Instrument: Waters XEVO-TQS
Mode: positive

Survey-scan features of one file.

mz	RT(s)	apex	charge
161.777	919	4.6e6	-
361.770	919	4.6e6	-
161.841	919	4.3e6	-
161.905	919	3.8e6	-
161.584	919	2.8e6	-
252.749	919	2.8e6	-
164.017	919	2.2e6	-
179.447	919	2.2e6	-
164.209	919	2.0e6	-
144.555	919	1.9e6	-
270.354	919	1.8e6	-
271.827	919	1.8e6	-
161.520	919	1.8e6	-
341.733	919	1.5e6	-
342.117	919	1.5e6	-
252.429	919	1.4e6	-
422.008	919	1.3e6	-
722.343	923	4.7e6	-
721.767	923	4.2e6	-
722.023	923	4.0e6	-
161.713	923	3.9e6	-
250.957	923	3.9e6	-
161.649	923	3.7e6	-
162.289	923	3.6e6	-
722.151	923	3.4e6	-
182.199	923	3.3e6	-
163.889	923	3.2e6	-
182.071	923	2.7e6	-
163.825	923	2.3e6	-
689.571	923	2.0e6	-
146.987	923	1.8e6	-
145.259	923	1.8e6	-
711.526	923	1.7e6	-
161.969	926	4.9e6	-
162.033	926	4.6e6	-
162.161	926	4.1e6	-
118.433	926	3.8e6	-
253.005	926	3.8e6	-
250.893	926	3.6e6	-
251.021	926	3.6e6	-
251.085	926	3.5e6	-
252.941	926	3.2e6	-
250.637	926	2.8e6	-
252.493	926	2.8e6	-
251.213	926	2.6e6	-
251.149	926	2.6e6	-
253.133	926	2.5e6	-
253.261	926	2.3e6	-
711.270	926	1.9e6	-
271.763	926	1.7e6	-
359.658	926	1.6e6	-
250.765	929	3.9e6	-
250.701	929	3.3e6	-
117.601	929	2.7e6	-
250.829	929	2.6e6	-
164.145	929	2.4e6	-
177.782	929	2.4e6	-
252.621	929	2.3e6	-
341.861	929	2.3e6	-
667.936	929	1.8e6	-
271.955	929	1.5e6	-
367.980	929	1.2e6	-
269.714	932	4.9e6	-
623.259	932	2.6e6	-
250.509	932	2.2e6	-
272.019	932	2.1e6	-
163.633	932	1.9e6	-
789.038	932	1.5e6	-
368.364	932	1.3e6	-
178.102	936	4.1e6	-
179.382	936	3.8e6	-
178.294	936	3.3e6	-
178.166	936	2.6e6	-
645.726	936	2.5e6	-
341.925	936	2.1e6	-
178.038	936	2.1e6	-
341.669	936	1.9e6	-
579.412	936	1.9e6	-
340.133	936	1.4e6	-
491.205	936	1.2e6	-
368.172	936	1.2e6	-
339.493	936	1.2e6	-
645.662	939	3.0e6	-
667.360	939	2.5e6	-
356.585	939	2.3e6	-
341.605	939	2.2e6	-
268.434	939	1.2e6	-
789.358	939	1.2e6	-
267.474	942	3.5e6	-
667.680	942	3.1e6	-
667.488	942	2.3e6	-
356.457	942	2.0e6	-
146.795	942	1.7e6	-
666.976	942	1.5e6	-
645.085	942	1.1e6	-
269.586	945	4.4e6	-
646.046	945	2.1e6	-
622.938	945	2.0e6	-
689.827	945	1.7e6	-
667.104	945	1.7e6	-
759.979	945	1.6e6	-
804.463	945	1.4e6	-
356.393	945	1.4e6	-
601.687	945	1.4e6	-
760.235	945	1.4e6	-
269.650	948	4.8e6	-
269.522	948	4.1e6	-
356.649	948	3.4e6	-
689.187	948	2.5e6	-
341.989	948	2.4e6	-
623.131	948	2.3e6	-
623.963	948	2.1e6	-
645.214	948	2.1e6	-
645.982	948	2.0e6	-
368.044	948	1.9e6	-
667.232	948	1.8e6	-
788.782	948	1.8e6	-
689.507	948	1.7e6	-
644.957	948	1.6e6	-
357.033	951	2.9e6	-
788.142	951	2.7e6	-
358.377	951	2.6e6	-
744.169	951	2.3e6	-
356.521	951	2.2e6	-
163.761	951	2.0e6	-
271.635	951	1.8e6	-
339.749	951	1.8e6	-
789.166	951	1.7e6	-
788.910	951	1.6e6	-
744.617	951	1.3e6	-
513.225	951	1.2e6	-
269.458	955	3.0e6	-
645.149	955	2.4e6	-
535.181	955	2.3e6	-
271.891	955	2.2e6	-
689.251	955	1.9e6	-
788.590	955	1.8e6	-
357.097	955	1.8e6	-
743.977	955	1.6e6	-
804.591	955	1.5e6	-
672.161	955	1.3e6	-
358.761	958	4.7e6	-
358.697	958	4.5e6	-
268.306	958	3.6e6	-
788.654	958	3.0e6	-
601.239	958	2.0e6	-
803.951	958	2.0e6	-
760.555	958	1.7e6	-
272.275	958	1.7e6	-
760.107	958	1.4e6	-
688.867	958	1.2e6	-
358.505	961	3.9e6	-
804.335	961	2.5e6	-
744.041	961	2.5e6	-
601.111	961	2.0e6	-
804.207	961	1.9e6	-
269.394	961	1.8e6	-
267.410	961	1.7e6	-
513.353	961	1.5e6	-
622.810	961	1.4e6	-
666.912	961	1.3e6	-
788.014	964	3.0e6	-
601.495	964	2.4e6	-
672.225	964	1.7e6	-
601.815	964	1.6e6	-
789.102	964	1.1e6	-
356.905	967	4.1e6	-
356.841	967	3.5e6	-
358.633	970	4.5e6	-
744.553	970	2.2e6	-
601.623	970	2.1e6	-
804.143	970	2.0e6	-
356.713	974	3.2e6	-
788.526	974	2.4e6	-
357.161	974	2.1e6	-
359.146	977	3.8e6	-
359.274	977	2.8e6	-
796.911	977	2.7e6	-
760.299	977	1.8e6	-
358.890	980	4.4e6	-
117.729	983	4.6e6	-
832.434	983	4.1e6	-
810.864	983	3.9e6	-
796.719	983	3.3e6	-
796.591	983	3.2e6	-
796.399	983	3.1e6	-
832.306	983	3.0e6	-
550.608	983	2.4e6	-
810.160	986	4.6e6	-
810.288	986	4.6e6	-
824.369	986	4.4e6	-
810.544	986	4.4e6	-
810.672	986	4.1e6	-
824.753	986	3.7e6	-
796.527	986	3.6e6	-
623.387	986	3.4e6	-
645.790	986	3.4e6	-
810.800	986	3.2e6	-
810.032	986	3.1e6	-
811.248	986	2.9e6	-
796.271	986	2.9e6	-
825.201	986	2.9e6	-
824.689	989	4.7e6	-
832.242	989	4.4e6	-
810.608	989	4.3e6	-
359.210	989	4.2e6	-
824.305	989	4.0e6	-
810.480	989	3.9e6	-
810.736	989	3.8e6	-
667.552	989	3.7e6	-
645.470	989	3.7e6	-
601.559	989	3.2e6	-
551.312	989	3.2e6	-
832.050	989	3.0e6	-
551.248	989	2.5e6	-
824.497	993	4.9e6	-
824.241	993	4.5e6	-
337.444	993	4.2e6	-
336.676	993	3.9e6	-
825.329	993	3.9e6	-
336.612	993	3.9e6	-
810.224	993	3.8e6	-
824.177	993	3.5e6	-
667.488	993	3.5e6	-
832.370	993	3.4e6	-
825.585	993	3.1e6	-
333.923	993	2.9e6	-
359.082	996	4.5e6	-
138.728	996	3.9e6	-
824.817	996	3.3e6	-
338.148	996	3.1e6	-
824.113	996	2.8e6	-
407.989	996	2.8e6	-
158.191	999	4.7e6	-
141.930	999	4.4e6	-
183.160	999	4.1e6	-
337.380	999	4.0e6	-
183.288	999	4.0e6	-
157.615	999	3.7e6	-
111.262	999	3.7e6	-
184.120	999	3.5e6	-
667.424	999	3.4e6	-
338.276	999	3.3e6	-
645.214	999	3.1e6	-
645.149	999	2.9e6	-
192.315	999	2.7e6	-
336.932	1002	4.9e6	-
157.679	1002	4.2e6	-
200.958	1002	4.2e6	-
338.084	1002	3.9e6	-
183.352	1002	3.8e6	-
198.589	1002	3.7e6	-
364.139	1002	3.4e6	-
295.001	1002	3.0e6	-
139.497	1002	2.9e6	-
141.738	1002	2.8e6	-
337.316	1005	4.6e6	-
645.278	1005	4.5e6	-
199.357	1005	4.3e6	-
201.214	1005	4.2e6	-
158.255	1005	4.1e6	-
138.664	1005	4.0e6	-
645.406	1005	4.0e6	-
149.036	1005	3.5e6	-
200.894	1005	3.4e6	-
210.240	1005	3.2e6	-
295.065	1005	3.0e6	-
788.206	1005	3.0e6	-
185.080	1005	2.9e6	-
225.669	1005	2.7e6	-
234.120	1005	2.7e6	-
645.533	1008	4.1e6	-
142.186	1008	4.1e6	-
171.124	1008	3.0e6	-
338.020	1008	2.9e6	-
183.032	1012	4.7e6	-
291.096	1012	3.2e6	-
200.765	1012	3.0e6	-
788.142	1012	2.7e6	-
183.096	1015	4.6e6	-
182.776	1015	4.2e6	-
142.250	1015	3.2e6	-
207.039	1015	3.1e6	-
364.267	1015	3.0e6	-
139.369	1015	2.9e6	-
206.911	1015	2.5e6	-
153.006	1015	2.5e6	-
97.945	1015	2.5e6	-
111.198	1018	4.3e6	-
623.259	1018	4.2e6	-
408.181	1018	4.1e6	-
334.115	1018	3.0e6	-
210.112	1018	3.0e6	-
171.188	1021	4.0e6	-
124.451	1021	3.5e6	-
359.018	1021	3.3e6	-
148.844	1021	3.2e6	-
164.786	1021	2.7e6	-
182.968	1024	4.6e6	-
111.006	1024	4.3e6	-
110.814	1024	3.8e6	-
201.086	1024	3.6e6	-
226.437	1024	3.3e6	-
153.902	1024	3.2e6	-
623.323	1024	2.9e6	-
193.083	1024	2.6e6	-
216.963	1024	2.6e6	-
168.179	1027	4.6e6	-
182.007	1027	4.3e6	-
153.070	1027	3.1e6	-
667.296	1027	3.0e6	-
146.539	1031	4.4e6	-
141.994	1031	4.3e6	-
110.942	1031	3.9e6	-
202.046	1031	3.6e6	-
154.862	1031	3.4e6	-
193.019	1031	3.3e6	-
192.379	1031	3.2e6	-
354.344	1031	3.1e6	-
193.147	1031	2.9e6	-
142.058	1034	4.0e6	-
137.896	1034	3.9e6	-
153.838	1034	3.2e6	-
162.929	1034	3.2e6	-
195.004	1034	3.2e6	-
152.109	1034	3.1e6	-
149.228	1034	3.0e6	-
162.993	1034	2.9e6	-
276.052	1034	2.9e6	-
184.056	1034	2.8e6	-
202.110	1034	2.8e6	-
179.959	1034	2.7e6	-
111.134	1037	4.5e6	-
274.772	1037	3.8e6	-
179.126	1037	3.0e6	-
201.278	1037	2.9e6	-
346.470	1037	2.8e6	-
242.762	1040	4.2e6	-
118.305	1040	4.1e6	-
276.180	1040	3.9e6	-
165.234	1040	3.8e6	-
164.722	1040	3.8e6	-
295.065	1040	3.4e6	-
183.928	1043	4.0e6	-
201.150	1043	3.4e6	-
165.106	1046	4.2e6	-
354.088	1046	4.2e6	-
242.826	1046	3.3e6	-
184.248	1050	4.0e6	-
153.134	1050	3.9e6	-
142.122	1050	3.6e6	-
246.860	1050	3.2e6	-
183.800	1050	3.2e6	-
191.995	1053	4.9e6	-
354.152	1053	4.5e6	-
138.664	1053	4.2e6	-
368.108	1053	3.4e6	-
354.408	1053	3.3e6	-
151.085	1053	3.2e6	-
279.957	1053	3.0e6	-
201.022	1056	4.3e6	-
207.039	1056	3.7e6	-
149.228	1056	3.5e6	-
192.379	1059	4.7e6	-
152.941	1059	4.7e6	-
142.186	1059	3.9e6	-
168.115	1059	3.8e6	-
171.060	1059	3.8e6	-
125.924	1062	4.7e6	-
193.147	1062	4.2e6	-
345.638	1062	3.8e6	-
269.138	1062	3.3e6	-
121.634	1062	3.1e6	-
275.924	1062	3.1e6	-
98.202	1062	2.9e6	-
200.829	1065	3.7e6	-
97.881	1065	3.7e6	-
247.244	1065	3.4e6	-
207.232	1065	3.3e6	-
276.308	1065	3.2e6	-
98.138	1065	3.1e6	-
132.454	1068	4.4e6	-
111.198	1068	3.9e6	-
184.184	1068	3.8e6	-
167.923	1068	3.7e6	-
111.006	1068	3.7e6	-
110.238	1068	3.5e6	-
165.170	1068	3.5e6	-
246.988	1068	3.4e6	-
228.102	1068	3.2e6	-
225.605	1072	4.7e6	-
193.211	1072	4.1e6	-
364.139	1072	4.0e6	-
194.876	1072	3.8e6	-
148.972	1072	3.7e6	-
166.834	1072	3.7e6	-
191.098	1072	3.7e6	-
223.941	1072	3.5e6	-
242.826	1075	4.1e6	-
164.914	1075	3.8e6	-
